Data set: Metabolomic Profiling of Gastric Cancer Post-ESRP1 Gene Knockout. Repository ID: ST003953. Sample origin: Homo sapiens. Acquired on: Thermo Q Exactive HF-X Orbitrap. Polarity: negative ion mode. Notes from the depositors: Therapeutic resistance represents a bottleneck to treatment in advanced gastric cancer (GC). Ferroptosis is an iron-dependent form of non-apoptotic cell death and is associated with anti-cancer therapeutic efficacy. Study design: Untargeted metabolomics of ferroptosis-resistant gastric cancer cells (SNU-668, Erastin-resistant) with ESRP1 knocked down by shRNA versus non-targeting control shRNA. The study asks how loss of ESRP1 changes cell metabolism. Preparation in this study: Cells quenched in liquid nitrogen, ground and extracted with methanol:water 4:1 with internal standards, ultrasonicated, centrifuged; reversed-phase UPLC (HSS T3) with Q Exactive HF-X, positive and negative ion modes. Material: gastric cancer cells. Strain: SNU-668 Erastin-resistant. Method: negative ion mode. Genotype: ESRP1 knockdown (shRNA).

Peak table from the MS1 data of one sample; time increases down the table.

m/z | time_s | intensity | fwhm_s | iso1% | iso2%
115.915 | 416 | 5.4e5 | 4 | - | -
173.925 | 416 | 3.7e5 | 36 | - | -
134.887 | 417 | 3.4e5 | 5 | - | -
244.787 | 417 | 3.3e5 | 2 | - | -
197.797 | 417 | 3.0e5 | 2 | - | -
244.953 | 417 | 3.0e5 | 4 | - | -
118.923 | 418 | 8.6e5 | 24 | - | -
764.523 | 418 | 7.5e5 | 3 | - | -
134.046 | 418 | 3.4e5 | 37 | - | -
536.576 | 418 | 2.9e5 | 8 | - | -
142.928 | 418 | 4.9e5 | 28 | - | -
746.512 | 419 | 1.9e6 | 3 | 42 | -
115.915 | 419 | 4.6e5 | 4 | - | -
819.515 | 419 | 3.7e5 | 10 | - | -
738.507 | 419 | 3.2e5 | 2 | - | -
804.470 | 419 | 3.2e5 | 3 | - | -
286.861 | 419 | 2.9e5 | 5 | - | -
158.982 | 419 | 6.2e5 | 5 | - | -
115.924 | 419 | 5.5e5 | 8 | - | -
197.817 | 419 | 3.4e5 | 6 | - | -
213.889 | 419 | 3.4e5 | 23 | - | -
164.897 | 419 | 3.4e5 | 9 | - | -
359.074 | 419 | 3.1e5 | 3 | - | -
421.793 | 420 | 4.3e5 | 27 | - | -
510.690 | 420 | 2.9e5 | 8 | - | -
98.948 | 421 | 3.7e5 | 13 | - | -
572.643 | 421 | 3.3e5 | 9 | - | -
231.931 | 421 | 3.3e5 | 20 | - | -
178.843 | 421 | 3.2e5 | 29 | - | -
158.982 | 422 | 7.1e5 | 22 | - | -
94.942 | 422 | 3.8e5 | 26 | - | -
133.923 | 422 | 2.2e6 | 42 | - | -
167.836 | 422 | 7.1e5 | 17 | - | -
280.854 | 422 | 5.3e5 | 21 | - | -
261.867 | 422 | 3.7e5 | 17 | - | -
211.946 | 422 | 2.9e5 | 9 | - | -
714.507 | 423 | 9.3e5 | 4 | 51 | -
688.491 | 423 | 5.0e5 | 4 | - | -
187.978 | 423 | 4.5e5 | 37 | - | -
197.963 | 423 | 3.0e5 | 10 | - | -
100.972 | 423 | 2.9e5 | 3 | - | -
131.915 | 423 | 7.5e5 | 37 | - | -
740.522 | 423 | 4.6e5 | 2 | - | -
748.527 | 424 | 9.9e5 | 5 | 53 | 24
115.925 | 424 | 5.0e5 | 17 | - | -
180.972 | 424 | 3.8e5 | 19 | - | -
313.880 | 424 | 3.1e5 | 5 | - | -
101.923 | 424 | 4.1e5 | 24 | - | -
134.899 | 424 | 3.8e5 | 11 | - | -
132.899 | 425 | 3.7e6 | 25 | - | -
169.863 | 425 | 1.8e6 | 28 | - | -
171.860 | 425 | 1.5e6 | 8 | - | -
115.942 | 425 | 9.5e5 | 15 | - | -
146.958 | 425 | 8.5e5 | 7 | - | -
170.943 | 425 | 5.8e5 | 29 | - | -
201.858 | 425 | 3.4e5 | 19 | - | -
133.923 | 425 | 2.3e6 | 13 | - | -
722.512 | 425 | 1.7e6 | 5 | 46 | -
179.892 | 425 | 7.2e5 | 26 | - | -
150.889 | 425 | 4.5e5 | 12 | - | -
780.469 | 425 | 4.0e5 | 4 | - | -
257.819 | 425 | 3.5e5 | 12 | - | -
486.677 | 425 | 3.3e5 | 9 | - | -
146.996 | 426 | 1.5e6 | 24 | - | -
258.901 | 426 | 1.3e6 | 11 | - | -
159.010 | 426 | 1.1e6 | 14 | - | -
134.896 | 426 | 1.1e6 | 18 | - | -
259.901 | 426 | 4.2e5 | 16 | - | -
376.218 | 426 | 3.1e5 | 7 | - | -
161.913 | 426 | 3.1e6 | 36 | - | -
200.858 | 426 | 1.5e6 | 12 | - | -
158.939 | 426 | 1.3e6 | 21 | - | -
115.897 | 426 | 1.1e6 | 23 | - | -
134.923 | 426 | 7.0e5 | 36 | - | -
116.904 | 426 | 3.2e5 | 13 | - | -
169.833 | 427 | 7.9e5 | 17 | - | -
145.923 | 427 | 8.1e5 | 35 | - | -
119.923 | 427 | 6.0e5 | 20 | - | -
83.974 | 427 | 3.5e5 | 11 | - | -
244.876 | 427 | 2.9e5 | 6 | - | -
289.902 | 428 | 6.1e5 | 22 | - | -
97.930 | 428 | 5.5e5 | 37 | - | -
277.874 | 428 | 4.3e5 | 12 | - | -
226.963 | 428 | 3.1e5 | 23 | - | -
572.481 | 428 | 7.9e5 | 3 | - | -
158.982 | 428 | 6.3e5 | 11 | - | -
378.800 | 428 | 5.8e5 | 12 | - | -
147.969 | 428 | 3.9e5 | 37 | - | -
134.900 | 428 | 3.7e5 | 10 | - | -
599.500 | 429 | 6.8e5 | 3 | - | -
119.970 | 429 | 6.5e5 | 30 | - | -
106.040 | 429 | 5.8e5 | 4 | - | -
311.974 | 429 | 3.4e5 | 12 | - | -
574.477 | 429 | 3.2e5 | 2 | - | -
82.978 | 429 | 3.1e5 | 14 | - | -
204.924 | 429 | 2.4e6 | 33 | - | -
320.841 | 429 | 1.4e6 | 28 | - | -
264.880 | 430 | 5.9e5 | 31 | - | -
305.848 | 430 | 5.3e5 | 14 | - | -
228.902 | 430 | 4.4e5 | 32 | - | -
288.858 | 430 | 4.3e5 | 29 | - | -
413.733 | 430 | 4.0e5 | 19 | - | -
130.050 | 430 | 3.2e5 | 9 | - | -
158.967 | 430 | 5.9e5 | 5 | - | -
239.858 | 430 | 5.6e5 | 30 | - | -
115.915 | 430 | 4.3e5 | 4 | - | -
349.857 | 430 | 3.9e5 | 9 | - | -
322.839 | 431 | 1.3e6 | 31 | - | -
206.921 | 431 | 7.5e5 | 20 | - | -
468.706 | 431 | 4.7e5 | 11 | - | -
382.794 | 431 | 3.5e5 | 27 | - | -
160.915 | 431 | 7.2e5 | 12 | - | -
411.736 | 431 | 5.1e5 | 12 | - | -
247.890 | 431 | 3.7e5 | 23 | - | -
100.914 | 431 | 3.2e5 | 12 | - | -
405.819 | 431 | 3.2e5 | 9 | - | -
444.673 | 431 | 3.2e5 | 8 | - | -
555.680 | 431 | 2.9e5 | 7 | - | -
117.918 | 432 | 2.7e6 | 55 | - | -
231.943 | 432 | 9.6e5 | 23 | - | -
512.687 | 432 | 6.9e5 | 9 | - | -
545.624 | 432 | 5.3e5 | 9 | - | -
588.617 | 432 | 4.5e5 | 12 | - | -
481.748 | 432 | 4.4e5 | 12 | - | -
324.762 | 432 | 3.9e5 | 14 | - | -
407.816 | 432 | 3.5e5 | 10 | - | -
244.953 | 432 | 3.2e5 | 16 | - | -
99.019 | 432 | 3.0e5 | 34 | - | -
177.905 | 432 | 3.4e6 | 33 | - | -
179.902 | 432 | 2.0e6 | 36 | - | -
380.797 | 432 | 5.8e5 | 29 | - | -
347.860 | 432 | 5.7e5 | 25 | - | -
248.922 | 432 | 5.2e5 | 20 | - | -
319.826 | 432 | 5.0e5 | 23 | - | -
365.831 | 432 | 4.9e5 | 10 | - | -
570.646 | 432 | 4.8e5 | 13 | - | -
497.722 | 432 | 4.0e5 | 11 | - | -
299.814 | 432 | 4.0e5 | 10 | - | -
437.766 | 432 | 3.2e5 | 12 | - | -
444.086 | 432 | 3.2e5 | 5 | - | -
557.678 | 432 | 3.1e5 | 12 | - | -
297.817 | 433 | 1.4e6 | 28 | - | -
253.835 | 433 | 1.3e6 | 34 | - | -
147.962 | 433 | 1.0e6 | 32 | - | -
262.883 | 433 | 9.9e5 | 30 | - | -
394.774 | 433 | 7.8e5 | 13 | - | -
81.977 | 433 | 7.0e5 | 42 | - | -
363.834 | 433 | 6.8e5 | 22 | - | -
487.666 | 433 | 6.6e5 | 12 | - | -
245.893 | 433 | 5.7e5 | 22 | - | -
398.768 | 433 | 5.2e5 | 12 | - | -
456.726 | 433 | 4.8e5 | 15 | - | -
321.823 | 433 | 4.4e5 | 12 | - | -
181.899 | 433 | 4.4e5 | 12 | - | -
572.644 | 433 | 3.5e5 | 9 | - | -
232.908 | 433 | 3.4e5 | 24 | - | -
216.934 | 433 | 1.4e6 | 33 | - | -
396.771 | 433 | 8.9e5 | 31 | - | -
351.781 | 433 | 8.7e5 | 14 | - | -
452.732 | 433 | 4.7e5 | 28 | - | -
230.900 | 433 | 3.4e5 | 27 | - | -
217.901 | 433 | 3.3e5 | 17 | - | -
603.582 | 433 | 3.3e5 | 10 | - | -
243.953 | 434 | 2.6e6 | 33 | - | -
293.823 | 434 | 2.1e6 | 28 | - | -
266.804 | 434 | 2.1e6 | 26 | - | -
336.816 | 434 | 1.5e6 | 29 | - | -
353.778 | 434 | 9.9e5 | 26 | - | -
443.684 | 434 | 8.6e5 | 12 | - | -
454.729 | 434 | 7.5e5 | 16 | - | -
136.877 | 434 | 7.3e5 | 35 | - | -
470.703 | 434 | 7.0e5 | 12 | - | -
528.661 | 434 | 6.2e5 | 13 | - | -
472.700 | 434 | 6.0e5 | 11 | - | -
423.790 | 434 | 5.9e5 | 17 | - | -
218.931 | 434 | 5.9e5 | 28 | - | -
292.806 | 434 | 5.6e5 | 9 | - | -
303.851 | 434 | 5.4e5 | 8 | - | -
530.658 | 434 | 5.3e5 | 20 | - | -
514.684 | 434 | 5.0e5 | 8 | - | -
336.788 | 434 | 4.2e5 | 4 | - | -
520.602 | 434 | 4.2e5 | 10 | - | -
373.746 | 434 | 4.0e5 | 30 | - | -
115.915 | 434 | 3.9e5 | 4 | - | -
414.668 | 434 | 3.7e5 | 6 | - | -
222.868 | 434 | 3.6e5 | 8 | - | -
286.861 | 434 | 3.5e5 | 12 | - | -
471.692 | 434 | 3.0e5 | 8 | - | -
516.682 | 434 | 2.9e5 | 6 | - | -
295.820 | 434 | 2.7e6 | 28 | - | -
237.861 | 434 | 1.7e6 | 27 | - | -
235.864 | 434 | 1.6e6 | 31 | - | -
338.812 | 434 | 1.6e6 | 14 | - | -
369.752 | 434 | 1.4e6 | 26 | - | -
326.759 | 434 | 1.0e6 | 7 | - | -
367.755 | 434 | 9.3e5 | 24 | - | -
412.745 | 434 | 8.5e5 | 15 | - | -
485.669 | 434 | 8.1e5 | 9 | - | -
402.689 | 434 | 7.5e5 | 8 | - | -
429.707 | 434 | 7.3e5 | 21 | - | -
